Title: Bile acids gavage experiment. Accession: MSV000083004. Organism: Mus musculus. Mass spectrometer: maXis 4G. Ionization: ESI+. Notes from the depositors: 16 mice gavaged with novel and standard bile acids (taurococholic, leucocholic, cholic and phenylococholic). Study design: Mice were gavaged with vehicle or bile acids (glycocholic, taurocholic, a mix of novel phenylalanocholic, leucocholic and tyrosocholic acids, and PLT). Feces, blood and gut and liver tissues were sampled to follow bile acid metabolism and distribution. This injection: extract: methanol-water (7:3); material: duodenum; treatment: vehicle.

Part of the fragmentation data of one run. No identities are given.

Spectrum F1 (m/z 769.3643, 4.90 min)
major [>20%]: [180.1030	303.1714	304.1705	462.2647	479.2027]
minor [<20%]: [110.0706	133.0585	136.0749	158.1333	161.0730	179.1125	181.1041	199.0773	199.1133	199.1457	215.1288	239.1409	291.1691	298.1461	301.1523	305.1848	315.1050	319.2439	337.2422	338.2485	341.1241	353.1764	393.2427	415.2102	463.2768	465.2583	468.2521	480.2741	644.2843	645.2763	769.3563]

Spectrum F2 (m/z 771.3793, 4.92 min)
major [>20%]: [180.1017	303.1670	356.1339	462.2650	480.2713]
minor [<20%]: [87.0534	103.0577	159.0914	172.0698	181.1041	198.1107	229.1544	231.1096	243.1321	277.1785	291.1711	304.1742	305.1789	306.1772	319.2308	337.2528	338.2410	368.1616	413.2428	463.2725	464.2768	468.2402	470.2528	479.2006	482.2187	498.2914	516.2903	528.7669	557.1679	655.3441	699.3540]

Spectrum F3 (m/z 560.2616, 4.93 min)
major [>20%]: [560.2643]
minor [<20%]: [84.0835	127.0773	133.1030	148.0063	148.9972	153.1014	169.0975	175.1092	175.1436	182.1165	203.0510	337.2459	360.2334	372.2518	388.1641	397.2736	462.2689	463.2674	470.2044	486.2489	487.2585	487.3065	520.2816	534.2007	551.1758	554.2030	554.2403	555.2628	558.2380]

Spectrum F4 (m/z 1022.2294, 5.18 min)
major [>20%]: [373.2706	391.2834	817.5831]
minor [<20%]: [148.0056	175.1470	186.0857	201.0842	245.1068	275.1311	299.1720	301.1531	355.2651	357.1339	374.2748	375.2058	386.1958	392.2837	393.2846	399.1921	450.2481	462.2669	463.2744	464.2781	471.2289	482.2994	522.2274	538.2958	591.3921	601.2231	608.2565	613.2828	617.3049	657.3129	722.3443	818.5848	819.5875]

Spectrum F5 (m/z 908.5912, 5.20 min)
major [>20%]: [464.2790	465.2849	482.2903]
minor [<20%]: [102.0550	105.0539	120.0809	129.0999	216.0934	244.0896	326.1158	346.2174	373.2744	391.2816	431.2684	462.2630	463.2656	464.2095	466.2842	480.2643	481.2760	483.3009	498.3057	500.2989	501.3059]

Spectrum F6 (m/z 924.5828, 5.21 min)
major [>20%]: [922.0096	923.0146]
minor [<20%]: [464.2818	480.2764	482.2925	498.2862	500.2992	501.3073	516.3019	517.3262	921.9378]

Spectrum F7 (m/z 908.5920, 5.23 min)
major [>20%]: [464.2783	465.2840]
minor [<20%]: [104.0532	129.1001	132.0109	136.0743	173.0942	173.1292	175.0706	199.0751	208.0555	226.1261	228.1353	233.1603	244.1292	257.1259	306.1223	327.1329	330.1892	387.1797	402.1643	465.2496	480.2730	482.2503	482.2892	483.2985	500.2982	502.2281	538.2543	544.2640	560.2477	577.7787	707.7357	757.0964	779.2838	793.0721]

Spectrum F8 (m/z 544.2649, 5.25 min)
major [>20%]: [544.2643]
minor [<20%]: [120.0814	133.1056	152.1438	155.1081	173.1009	182.1316	229.1634	239.1286	239.1821	271.1179	353.2792	413.3065	419.0883	443.3141	535.1896	542.2496]

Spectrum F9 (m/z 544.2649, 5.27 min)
major [>20%]: [544.2637]
minor [<20%]: [104.1078	129.1064	135.1119	139.0735	148.0571	159.0932	175.1134	185.1257	201.1593	203.1324	226.1288	251.1342	269.2010	309.1620	330.2149	342.1295	397.2040	422.1567	443.3014	448.2422	464.2965	542.2460]

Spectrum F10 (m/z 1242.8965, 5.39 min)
major [>20%]: [426.3184	427.3214	817.5801	818.5831	834.6057	835.6089]
minor [<20%]: [355.2608	373.2710	819.5863	836.6135	839.5628]

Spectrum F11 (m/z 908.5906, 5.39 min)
major [>20%]: [464.2811	465.2853	482.2905	500.3029]
minor [<20%]: [466.2848	483.2969	501.3080	502.3060]

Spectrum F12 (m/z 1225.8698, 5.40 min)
major [>20%]: [373.2709	817.5797	818.5831]
minor [<20%]: [355.2606	374.2752	391.2817	799.5700	800.5715	819.5861]

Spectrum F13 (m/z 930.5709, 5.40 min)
major [>20%]: [522.2821	523.2830]
minor [<20%]: [118.0834	355.2560	397.2727	462.2722	464.2837	465.2870	466.2855	482.2900	501.3042	501.3250	504.2727	506.2659	519.2170	524.2812]

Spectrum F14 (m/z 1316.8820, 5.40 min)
major [>20%]: [500.3022	501.3034	908.5913	909.5917]
minor [<20%]: [373.2702	464.2820	482.2899	483.2934	502.3049	817.5847	818.5875	910.5955]

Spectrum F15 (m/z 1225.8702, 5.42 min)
major [>20%]: [355.2610	373.2717	817.5812	818.5851]
minor [<20%]: [356.2631	374.2754	391.2809	781.5600	799.5748	800.5720	819.5926]

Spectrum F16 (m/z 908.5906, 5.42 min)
major [>20%]: [464.2804	465.2819	482.2912	500.3023]
minor [<20%]: [466.2804	483.2932	501.3062	502.3046]

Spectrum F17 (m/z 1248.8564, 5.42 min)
major [>20%]: [426.3214	427.3218	431.2736	818.5876	819.5873	839.5635	840.5677]
minor [<20%]: [356.2650	373.2704	374.2759	428.3241	432.2779	817.5765	820.5917	834.6091	835.6080	836.6216	837.6110	841.5676	842.5537]

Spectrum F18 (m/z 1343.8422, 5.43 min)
major [>20%]: [839.5667	840.5646]
minor [<20%]: [374.2633	374.2914	419.1666	426.3116	431.2920	464.2792	492.1944	522.2976	523.2952	525.2794	528.1796	544.2727	839.4932	841.5809	892.9809	930.5620	931.5578	931.6060	932.5908	1113.6783	1140.5737	1222.9866	1225.6466	1227.4602	1255.3586	1336.8003]

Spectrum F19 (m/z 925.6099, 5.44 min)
major [>20%]: [464.2855	482.2910	500.3028	522.2890	922.0150	923.0144]
minor [<20%]: [136.0749	185.1616	187.0815	281.1160	302.1527	337.2487	340.2502	343.1193	373.2728	393.1946	428.1985	431.2806	453.2644	462.2721	463.2799	465.2803	480.2715	481.2805	483.2943	498.2771	499.3005	500.2488	501.2984	504.2760	516.2922	520.2685	538.2839	572.1968	850.4691	924.0188]

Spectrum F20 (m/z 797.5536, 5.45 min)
major [>20%]: [355.2575	391.2436]
minor [<20%]: [84.0836	101.0899	101.1122	110.0728	120.0812	132.0781	136.0790	143.1201	144.1144	147.0808	156.0840	161.1384	168.0390	187.0728	192.0750	201.1226	207.0786	213.1593	220.1168	244.1644	245.0757	279.2323	280.1295	307.2592	333.2460	367.1992	373.2730	388.3184	389.2626	392.2514	538.2947	544.1870	612.2845]

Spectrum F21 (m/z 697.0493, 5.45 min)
major [>20%]: [242.1493	243.1309	355.2296	488.2575	489.2576	559.2956	672.3730]
minor [<20%]: [86.0976	102.0555	175.1171	197.1235	201.0859	215.1381	244.1158	246.1495	249.1586	296.1622	302.1299	317.1937	373.2628	385.2074	406.1987	415.2143	431.2364	432.2404	471.2281	472.2395	484.2725	528.3070	556.2981	559.2241	560.2956	647.3384	648.3508	657.3384	673.3793]

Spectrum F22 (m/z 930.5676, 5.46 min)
major [>20%]: [504.2840	522.2808	523.2814	524.2919]
minor [<20%]: [104.0532	110.0723	124.0452	129.1041	135.0033	136.0593	146.0597	159.0902	217.0341	245.0917	259.0817	306.1381	354.1348	355.1303	371.1440	423.1540	440.2348	460.2329	464.2801	465.2760	466.2962	482.2991	484.2965	486.2669	503.2525	505.2745	518.3343	525.2855	538.2456	563.1901	638.2767	655.3874]

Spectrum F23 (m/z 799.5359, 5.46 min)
major [>20%]: [355.2609	391.2446	392.2448]
minor [<20%]: [104.0570	104.1128	110.0705	120.0680	129.1019	130.1080	141.0623	142.0504	145.0504	157.0979	199.1498	200.1408	201.1212	205.1622	217.1258	249.1823	261.1740	310.1393	356.2632	373.2704	374.2699	393.2441	419.2488	464.2758	534.3658	544.2551	571.1761	634.3951	657.2271	676.0583	719.8970	737.3768	760.4170]

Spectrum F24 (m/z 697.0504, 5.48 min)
major [>20%]: [242.1476	243.1341	488.2544	489.2556	559.2915	560.2955	672.3790]
minor [<20%]: [86.0979	102.0554	143.0829	197.1285	201.0859	214.1538	215.1368	244.1304	246.1554	277.1490	302.1356	314.1638	317.1887	327.2339	355.2302	356.2289	385.2040	406.2018	431.2322	432.2313	456.2856	484.2691	485.2819	561.2941	579.2803	647.3449	648.3453	673.3827	674.3751]

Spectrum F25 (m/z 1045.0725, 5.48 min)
major [>20%]: [175.1178	246.1566	317.1923	431.2329	488.2608	489.2589	559.2917	672.3820]
minor [<20%]: [223.9383	242.1508	260.1579	318.1941	319.1956	355.2323	384.1912	385.2058	470.2832	484.2689	488.4455	500.2977	522.2914	559.2102	560.2801	560.3199	647.3374	673.3774	760.4272	801.4263	802.4221	861.4582	914.4882	915.5117	956.8372	1045.0850]

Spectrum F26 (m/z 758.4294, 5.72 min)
major [>20%]: [299.1365	475.1723]
minor [<20%]: [184.0687	287.1427	300.1380	476.1751	557.2773	583.2542	584.2525]

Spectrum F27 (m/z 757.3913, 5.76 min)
major [>20%]: [184.0709	299.1370	475.1652	583.2496	757.4014]
minor [<20%]: [119.0485	129.1043	135.0054	136.0834	147.0745	153.0975	176.0634	208.1268	227.1769	259.1079	287.1352	296.1492	296.9192	297.1155	300.1410	326.1629	326.1884	339.1249	345.1934	353.1831	366.2593	373.1890	379.1341	391.2441	401.1611	431.1925	571.3511	584.2706	589.8017	629.2946	695.3885]

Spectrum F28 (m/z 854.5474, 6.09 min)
major [>20%]: [104.1084	481.2330	540.3066	541.3074]
minor [<20%]: [437.1990	482.2412	516.3079	542.2341	542.3167]

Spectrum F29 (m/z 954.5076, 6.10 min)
major [>20%]: [540.3055	541.3080]
minor [<20%]: [104.1077	149.0754	184.0725	186.0936	187.1372	229.1594	252.1048	300.1984	307.1365	335.2618	337.2308	371.1993	384.2757	459.1848	481.2274	482.2305	516.2680	516.3185	518.3237	519.3130	534.1691	540.2419	542.2999	573.9747	826.3630]

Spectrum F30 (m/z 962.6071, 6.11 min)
major [>20%]: [540.3041	541.3080]
minor [<20%]: [104.1080	481.2343	542.3172	543.3214]
